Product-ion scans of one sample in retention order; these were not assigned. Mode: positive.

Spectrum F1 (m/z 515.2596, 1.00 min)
+++, > 50 %: 302.134 515.262
++, 15–50 %: 110.069 244.165 303.139
+, ≤ 15 %: 116.072 129.102 186.128 217.133 226.156 244.129 245.157 245.174 266.164 286.172 287.179 377.186 513.266

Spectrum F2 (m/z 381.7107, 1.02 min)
+++, > 50 %: 136.076 215.140 380.194
++, 15–50 %: 101.072 129.099 156.080 173.090 181.095 207.114 208.116 235.106 235.145 239.144 240.137 257.128 264.129 292.128 381.710

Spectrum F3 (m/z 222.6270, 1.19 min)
+++, > 50 %: 130.052 173.130
++, 15–50 %: 101.097 115.076 116.088 120.077 121.083 130.098 161.116 166.081 166.120 174.140 175.106 196.138 201.120 204.085 213.087 221.093

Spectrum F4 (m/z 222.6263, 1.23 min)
+++, > 50 %: 130.050
++, 15–50 %: 84.029 84.044 115.089 129.102 164.128 173.133 185.164 201.124 213.069 213.105 213.160
+, ≤ 15 %: 93.092 102.055 120.084 164.055 197.135 215.100

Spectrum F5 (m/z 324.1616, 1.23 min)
+++, > 50 %: 229.154 272.134
++, 15–50 %: 86.092 120.083 163.128 166.090 178.099 183.119 183.149 200.152 203.079 228.132 230.158 261.093 273.139 301.160 306.148 324.159

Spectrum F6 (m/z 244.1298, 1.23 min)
+++, > 50 %: 129.104 217.133 229.114 244.131
++, 15–50 %: 86.101 104.050 110.067 113.069 118.091 120.080 130.048 132.109 146.065 147.078 183.157 209.102 217.067 219.123

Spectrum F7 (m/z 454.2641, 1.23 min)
+++, > 50 %: 215.139 244.130 454.266
++, 15–50 %: 229.122 229.153
+, ≤ 15 %: 116.074 129.104 147.078 183.115 211.109 227.104 228.130 230.127 240.136 340.154 340.177 436.236 439.213

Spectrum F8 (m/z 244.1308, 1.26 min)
+++, > 50 %: 244.131
+, ≤ 15 %: 84.082 98.098 104.053 129.100 130.047 132.105 146.064 147.081 147.120 158.091 181.094 188.072 198.133 199.084 199.145 201.124 217.133

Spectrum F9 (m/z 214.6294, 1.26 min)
+++, > 50 %: 130.050
++, 15–50 %: 168.112 185.125
+, ≤ 15 %: 84.041 101.068 102.054 116.063 116.093 121.045 130.079 143.116 148.117 157.136 167.080 169.135 186.010 199.112 213.124

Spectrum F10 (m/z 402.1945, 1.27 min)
+++, > 50 %: 148.060 235.095 332.144
++, 15–50 %: 102.055 157.132 203.104 217.086 240.136 333.156 400.238
+, ≤ 15 %: 199.144 217.122 229.119 230.118 286.171 314.141 374.176 393.184

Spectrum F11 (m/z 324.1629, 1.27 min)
+++, > 50 %: 229.152 272.135
++, 15–50 %: 115.084 183.155 255.108 273.142 301.158 315.162 324.166
+, ≤ 15 %: 120.080 166.065 178.099 200.155 213.090 246.150 247.148 316.182 322.662

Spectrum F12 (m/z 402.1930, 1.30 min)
+++, > 50 %: 148.062 203.101 235.090 332.145 400.236
++, 15–50 %: 102.055 130.049 173.090 183.116 185.129 201.124 205.098 229.123 230.113 258.145 355.160 374.172 402.191

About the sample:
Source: Staphylococcus epidermidis
Instrument: maXis
Extract: methanol
Setting: healthy human skin isolate
Medium: Tryptic Soy Broth
Material: bacterial culture supernatant extract
Title: Staphylococcus healthy skin isolates
